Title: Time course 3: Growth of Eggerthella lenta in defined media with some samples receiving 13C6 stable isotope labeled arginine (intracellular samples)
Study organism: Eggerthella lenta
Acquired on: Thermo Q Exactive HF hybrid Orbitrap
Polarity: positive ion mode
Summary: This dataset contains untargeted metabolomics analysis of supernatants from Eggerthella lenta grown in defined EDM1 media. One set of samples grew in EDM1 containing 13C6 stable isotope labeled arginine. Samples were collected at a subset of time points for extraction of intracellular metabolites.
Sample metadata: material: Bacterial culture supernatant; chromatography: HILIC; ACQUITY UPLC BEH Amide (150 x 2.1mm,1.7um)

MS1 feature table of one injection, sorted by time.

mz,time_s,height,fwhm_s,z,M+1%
182.9398,117,9.1e4,37,-,-
213.2073,117,8.8e4,5,-,-
183.0012,117,7.6e4,24,-,-
127.1230,117,5.3e4,5,-,-
187.1439,117,5.3e4,6,-,-
90.5071,117,4.6e4,6,-,-
145.9891,117,4.5e4,4,-,-
230.2476,118,1.2e5,3,-,-
198.1956,118,8.0e4,11,-,-
214.1226,118,7.8e4,5,-,-
214.0601,118,6.6e4,9,-,-
140.9667,118,8.0e4,3,-,-
173.1285,118,6.9e4,10,-,-
476.3070,118,6.7e4,7,-,-
77.9988,118,5.4e4,18,-,-
187.9811,118,5.1e4,4,-,-
130.0501,119,4.7e4,20,-,-
214.0324,120,3.2e5,8,-,-
141.9527,120,2.5e5,18,-,-
196.1199,120,7.4e4,28,-,-
141.9995,120,7.2e4,5,-,-
182.9691,120,7.2e4,26,-,-
141.9529,120,2.9e5,19,-,-
144.9752,120,1.3e5,4,-,-
99.0137,120,8.9e4,6,-,-
141.9466,120,6.3e4,7,-,-
167.0897,120,6.3e4,21,-,-
273.2536,120,6.0e4,52,-,-
143.0898,120,5.1e4,19,-,-
183.1689,120,5.0e4,5,-,-
145.0973,120,4.7e4,15,-,-
214.0671,121,2.4e5,3,-,-
140.9665,121,6.2e4,3,-,-
404.8166,121,5.1e4,18,-,-
355.8768,121,4.9e4,5,-,-
304.9024,121,4.9e4,13,-,-
241.2281,122,5.2e4,16,-,-
214.1190,122,1.1e5,8,-,-
198.1960,122,8.1e4,4,-,-
228.2322,122,6.3e4,60,-,-
214.1368,122,5.0e4,6,-,-
146.9874,122,5.0e4,10,-,-
87.0918,123,8.1e5,8,-,-
214.0345,123,2.5e5,10,-,-
74.0940,123,2.0e5,9,-,-
214.0601,123,1.1e5,7,-,-
74.0847,123,1.0e5,25,-,-
74.1082,123,9.5e4,29,-,-
232.1370,123,6.4e4,8,-,-
520.3332,123,5.9e4,6,-,-
97.9729,123,5.5e4,7,-,-
217.0980,124,6.2e4,17,-,-
144.9752,125,9.0e4,3,-,-
214.0288,126,1.7e5,3,-,-
258.8861,126,6.0e4,20,-,-
141.9711,126,5.7e4,10,-,-
84.0445,126,4.6e4,18,-,-
72.9373,126,7.1e5,64,-,-
296.1356,126,1.1e5,6,-,-
209.9459,126,5.0e4,15,-,-
111.0555,126,4.6e4,5,-,-
208.1810,127,4.7e5,71,-,-
198.1769,127,3.2e5,10,-,-
305.2884,127,2.1e5,17,-,-
201.9762,127,6.4e4,21,-,-
464.7232,127,5.3e4,33,-,-
182.0221,127,4.8e4,6,-,-
141.9535,127,1.8e5,3,-,-
198.1961,127,7.2e4,3,-,-
136.0759,127,6.8e4,43,-,-
196.1186,127,6.6e4,10,-,-
233.1220,127,5.7e4,26,-,-
196.1544,128,9.7e4,15,-,-
99.0137,128,7.7e4,5,-,-
177.9802,129,5.2e4,22,-,-
98.0137,129,4.7e4,22,-,-
214.0640,129,1.4e5,2,-,-
131.0817,130,2.4e5,5,-,-
211.1076,130,6.6e4,7,-,-
140.9667,130,5.9e4,3,-,-
223.0544,130,5.2e4,29,-,-
210.1851,130,4.8e4,3,-,-
214.0603,130,8.4e4,5,-,-
226.0281,131,1.2e5,5,-,-
144.9756,131,9.9e4,22,-,-
99.0137,131,6.6e4,3,-,-
214.0309,131,3.0e5,6,-,-
231.0069,131,5.6e4,5,-,-
228.0083,131,5.2e4,44,-,-
206.0669,131,5.1e4,4,-,-
371.9577,131,5.0e4,4,-,-
314.0145,131,4.8e4,9,-,-
214.9780,133,5.0e4,6,-,-
214.1482,134,3.0e5,16,-,-
182.9777,134,1.9e5,13,-,-
141.9899,134,7.5e4,20,-,-
183.0305,134,7.0e4,40,-,-
141.9996,134,6.8e4,16,-,-
168.0656,134,6.5e4,32,-,-
103.9578,134,4.7e4,5,-,-
183.1495,134,4.7e5,6,-,-
126.1279,134,1.7e5,3,-,-
224.0744,134,1.7e5,9,-,-
137.1076,134,1.7e5,3,-,-
117.1024,134,1.3e5,5,-,-
126.1027,134,1.2e5,3,-,-
112.0758,134,1.1e5,4,-,-
198.1601,134,8.4e4,5,-,-
170.1290,134,8.1e4,12,-,-
345.0366,134,7.6e4,5,-,-
212.1650,134,7.1e4,12,-,-
143.1181,134,6.8e4,5,-,-
173.1286,134,6.3e4,6,-,-
160.1334,134,5.9e4,9,-,-
217.0978,134,5.9e4,7,-,-
127.1231,134,4.9e4,16,-,-
84.0446,134,4.9e4,16,-,-
185.1652,135,8.2e5,3,-,-
157.1338,135,5.5e5,5,-,-
182.1655,135,5.1e5,3,-,-
96.0809,135,5.0e5,3,-,-
153.1025,135,4.7e5,3,-,-
103.0868,135,2.6e5,4,-,-
155.1181,135,2.5e5,4,-,-
129.1024,135,2.5e5,3,-,-
213.1971,135,1.9e5,3,-,-
180.1500,135,1.8e5,6,-,-
102.0915,135,1.5e5,9,-,-
109.0762,135,1.4e5,3,-,-
181.1336,135,1.4e5,7,-,-
97.0762,135,1.2e5,5,-,-
184.9894,135,1.2e5,7,-,-
183.1131,135,1.0e5,5,-,-
127.0868,135,1.0e5,5,-,-
171.1129,135,9.9e4,5,-,-
226.1924,135,8.1e4,5,-,-
184.1336,135,7.8e4,21,-,-
99.0918,135,7.5e4,6,-,-
168.1134,135,7.3e4,3,-,-
154.1340,135,7.1e4,3,-,-
114.1109,135,6.8e4,3,-,-
196.1445,135,5.9e4,4,-,-
141.1024,135,5.8e4,6,-,-
254.2234,135,5.4e4,5,-,-
213.2072,135,5.3e4,6,-,-
237.2323,135,5.1e4,49,-,-
151.0966,135,4.7e4,6,-,-
239.2318,135,4.6e4,3,-,-
316.3214,135,1.8e5,4,-,-
183.9851,136,1.6e5,6,-,-
74.0853,136,9.5e4,6,-,-
182.9416,136,7.0e4,6,-,-
276.8972,136,5.3e4,17,-,-
86.0965,136,7.8e5,2,-,-
214.0487,136,5.7e4,6,-,-
110.5219,136,5.3e4,21,-,-
241.2282,136,5.1e4,17,-,-
200.0744,136,4.7e4,4,-,-
208.1699,137,5.7e4,29,-,-
119.9753,137,4.9e4,19,-,-
146.9874,137,4.7e4,21,-,-
214.1089,138,3.6e5,12,-,-
198.1961,138,8.5e4,13,-,-
93.0739,138,7.9e4,15,-,-
99.0138,138,7.6e4,8,-,-
183.0007,138,6.2e4,8,-,-
219.0481,138,5.1e4,13,-,-
304.9022,138,4.7e4,6,-,-
214.1456,139,2.9e5,5,1,13
74.0942,139,1.8e5,14,-,-
92.0165,139,7.3e4,5,-,-
147.9776,139,6.0e4,20,-,-
332.3162,141,3.0e5,5,1,27
214.1505,141,2.3e5,6,-,-
312.8844,141,7.8e5,5,1,11
378.9063,141,6.7e5,4,1,13
113.0347,141,5.8e5,5,-,-
330.8952,141,2.3e5,4,-,-
131.9299,141,1.7e5,37,-,-
142.0040,141,1.7e5,37,-,-
351.9159,141,1.7e5,5,-,-
444.9282,141,1.7e5,4,-,-
214.1262,141,1.1e5,4,-,-
251.0080,141,1.0e5,5,-,-
90.0373,141,9.5e4,5,-,-
376.9109,141,9.1e4,3,-,-
310.8889,141,9.0e4,4,-,-
214.0570,141,7.4e4,6,-,-
176.1438,141,6.2e4,18,-,-
217.0979,141,5.2e4,10,-,-
338.3421,141,5.2e4,25,-,-
245.2668,141,5.1e4,4,-,-
253.0027,141,4.9e4,3,-,-
458.8147,142,1.2e5,6,-,-
524.8373,142,6.0e4,3,-,-
352.9146,142,5.9e4,4,-,-
118.0322,142,1.4e5,5,-,-
248.8630,142,5.3e4,9,-,-
159.0268,142,5.2e4,12,-,-
343.2120,142,4.9e4,6,-,-
75.1028,142,4.8e4,4,-,-
198.1768,143,3.2e5,4,-,-
141.9478,143,8.0e4,9,-,-
141.9891,143,7.5e4,17,-,-
164.1072,143,5.6e4,25,-,-
170.0814,143,5.3e4,5,-,-
182.1905,144,1.3e5,13,-,-
182.9693,144,6.1e4,8,-,-
214.0604,144,8.6e4,7,-,-
99.0138,144,6.7e4,3,-,-
196.1176,144,6.3e4,12,-,-
230.2477,144,5.9e4,16,-,-
277.8604,144,4.6e4,16,-,-
214.0304,145,2.7e5,5,-,-
196.1615,145,2.3e5,9,-,-
115.9643,145,1.2e5,18,-,-
181.1701,145,5.7e4,25,-,-
60.0446,145,5.5e5,123,-,-
196.1805,145,2.3e5,61,-,-
214.0673,145,2.1e5,14,-,-
144.9768,145,7.2e4,8,-,-
267.0433,145,7.0e4,10,-,-
131.0858,145,7.0e4,8,-,-
214.0537,145,6.5e4,2,-,-
231.1302,145,6.0e4,11,-,-
196.1502,145,5.7e4,4,-,-
155.1545,145,5.4e4,11,-,-
117.9597,145,4.8e4,10,-,-
394.3530,145,4.6e4,8,-,-
371.9469,146,5.4e4,9,-,-
74.1020,146,5.6e4,5,-,-
99.9481,148,4.7e4,15,-,-
214.1469,149,2.7e5,7,-,-
272.2950,149,2.6e5,4,1,19
182.9696,149,5.7e4,7,-,-
276.8974,149,5.1e4,16,-,-
76.0394,149,6.3e4,51,-,-
214.9725,150,1.8e5,5,-,-
214.1123,150,1.8e5,14,-,-
213.2126,150,1.8e5,5,-,-
140.9668,150,6.0e4,20,-,-
214.0338,150,2.9e5,7,-,-
316.3213,150,2.2e5,4,-,-
118.0322,150,1.0e5,4,-,-
90.0374,150,8.1e4,4,-,-
144.9771,150,7.8e4,8,-,-
182.9403,150,6.4e4,15,-,-
77.9989,150,5.9e4,8,-,-
438.3794,150,5.4e4,15,-,-
407.8238,150,5.0e4,19,-,-
99.0138,151,9.4e4,10,-,-
198.1961,151,7.2e4,8,-,-
298.0974,151,4.6e4,4,-,-
139.9989,152,1.3e5,15,-,-
196.1562,152,9.9e4,7,-,-
141.1025,152,4.6e4,13,-,-
196.1592,152,2.4e5,71,-,-
196.1612,152,2.3e5,5,1,15
158.0242,152,1.1e5,5,-,-
214.0639,152,1.1e5,18,-,-
141.9282,152,7.7e4,29,-,-
196.1882,152,6.2e4,11,-,-
246.2429,152,6.0e4,21,-,-
214.1297,152,5.9e4,5,-,-
197.1683,153,1.0e5,37,-,-
213.2076,153,9.0e4,9,-,-
214.9774,153,8.4e4,9,-,-
221.2020,153,6.1e4,15,-,-
140.9668,153,6.0e4,10,-,-
201.9763,153,5.4e4,4,-,-
223.0544,153,5.3e4,37,-,-
159.0268,153,4.8e4,8,-,-
214.1224,154,8.3e4,9,-,-
141.9903,154,7.5e4,16,-,-
394.3529,154,5.2e4,17,-,-
214.0295,154,1.9e5,4,-,-
145.1054,154,5.7e4,12,-,-
214.0485,154,5.3e4,6,-,-
78.0423,155,5.5e4,14,-,-
214.1191,155,9.6e4,14,-,-
198.1769,156,2.0e5,6,-,-
272.2951,156,1.9e5,4,-,-
127.0504,156,1.1e5,6,-,-
196.1840,156,1.1e5,14,-,-
215.1049,156,8.7e4,6,-,-
99.0554,156,7.6e4,11,-,-
338.0438,156,7.3e4,6,-,-
244.2637,157,7.1e5,5,1,17
343.0228,157,1.4e5,8,-,-
214.0566,157,6.5e4,4,-,-
99.0134,158,5.2e4,3,-,-
190.0898,160,4.1e5,18,-,-
247.1080,160,1.9e5,6,-,-
231.1302,160,5.9e4,6,-,-
178.9749,160,5.0e4,4,-,-
201.9914,161,3.5e5,6,-,-
198.1961,161,7.7e4,10,-,-
99.0136,161,6.5e4,3,-,-
292.9044,161,5.5e4,5,-,-
61.0399,161,8.1e5,7,-,-
333.9310,162,6.9e4,5,-,-
160.9646,163,3.1e5,7,-,-
74.0941,163,1.3e5,9,-,-
438.8346,163,1.1e5,5,-,-
200.2372,163,1.0e5,7,-,-
170.0813,163,8.0e4,5,-,-
99.0138,163,7.9e4,7,-,-
221.9937,163,5.5e4,6,-,-
99.9691,163,5.5e4,3,-,-
233.1220,163,5.2e4,34,-,-
86.0965,163,8.2e5,12,-,-
214.9726,163,1.7e5,3,-,-
213.2125,163,1.6e5,4,-,-
197.1684,163,9.4e4,7,-,-
133.0974,163,6.9e4,6,-,-
182.1539,163,5.4e4,6,-,-
140.9667,163,5.2e4,7,-,-
196.1615,164,1.9e5,10,-,-
214.0570,164,6.5e4,5,-,-
212.1650,164,5.1e4,6,-,-
244.2637,164,6.6e5,5,1,18
197.1682,165,9.6e4,5,-,-
84.0446,165,4.7e4,41,-,-
241.2282,165,4.6e4,8,-,-
214.9775,166,7.6e4,14,-,-
214.0316,166,2.8e5,9,1,13
208.0467,166,1.2e5,16,-,-
195.1235,166,6.2e4,4,-,-
131.0858,167,1.6e5,4,-,-
214.1262,167,7.6e4,5,-,-
214.2044,167,4.6e4,13,-,-
87.0918,168,8.0e5,2,-,-
214.1446,168,2.4e5,6,-,-
144.9889,168,1.0e5,13,-,-
214.0459,168,7.8e4,4,-,-
196.2182,168,6.2e4,5,-,-
302.2693,168,5.9e4,12,-,-
99.9481,168,4.6e4,36,-,-
146.1178,169,1.4e5,6,-,-
99.9693,169,5.8e4,7,-,-
214.1363,169,5.4e4,4,-,-
119.0817,169,5.3e4,5,-,-
93.0404,169,4.8e4,10,-,-
195.9936,169,4.6e4,9,-,-
214.0706,171,3.4e5,7,-,-
214.1483,171,2.9e5,3,1,13
196.1609,171,2.2e5,4,-,-
196.2205,171,7.5e4,21,-,-
217.0980,171,7.2e4,30,-,-
182.9692,171,6.5e4,5,-,-
231.1029,171,4.9e4,6,-,-
198.1769,172,2.6e5,6,-,-
176.0741,172,2.1e5,11,-,-
96.9611,172,1.3e5,32,-,-
239.1495,172,5.6e4,68,-,-
337.1214,172,4.8e4,37,-,-
112.9559,172,1.5e5,27,-,-
214.1191,172,9.2e4,8,-,-
182.9982,172,6.9e4,15,-,-
214.1457,173,3.1e5,2,-,-
196.2186,173,6.6e4,9,-,-
208.1699,173,5.6e4,80,-,-
248.8632,173,4.8e4,11,-,-
214.0636,173,1.0e5,8,-,-
198.1961,173,8.6e4,9,-,-
99.0137,174,7.2e4,7,-,-
201.9763,174,5.4e4,45,-,-
214.0338,175,2.8e5,3,-,-
196.1782,175,2.0e5,25,-,-
218.2119,175,1.2e5,10,-,-
214.0568,175,1.1e5,6,-,-
215.1052,175,1.1e5,8,-,-
197.1681,175,1.0e5,8,-,-
214.1258,175,9.0e4,3,-,-
214.0521,175,6.8e4,8,-,-
218.0911,175,5.4e4,13,-,-
77.0390,175,6.7e5,59,-,-
115.9642,175,1.1e5,26,-,-
214.1089,176,3.5e5,7,-,-
214.1498,176,2.2e5,6,-,-
144.9872,176,1.8e5,12,-,-
196.1880,176,8.0e4,12,-,-
183.0013,176,7.5e4,9,-,-
431.8240,176,6.3e4,39,-,-
74.1019,176,6.0e4,6,-,-
214.0670,176,2.0e5,3,-,-
214.1156,177,1.3e5,16,-,-
196.1836,178,9.2e4,23,-,-
196.1192,178,8.4e4,12,-,-
141.9674,178,8.0e4,12,-,-
74.0848,178,7.6e4,7,-,-
228.0082,178,5.5e4,17,-,-
230.2477,178,4.5e4,8,-,-
198.1769,179,2.8e5,7,-,-
313.1436,179,5.0e4,6,-,-
214.9721,180,1.3e5,13,-,-
197.1680,180,1.0e5,7,-,-
209.9459,180,5.7e4,85,-,-
214.2112,180,5.2e4,25,-,-
182.9402,181,5.7e4,9,-,-
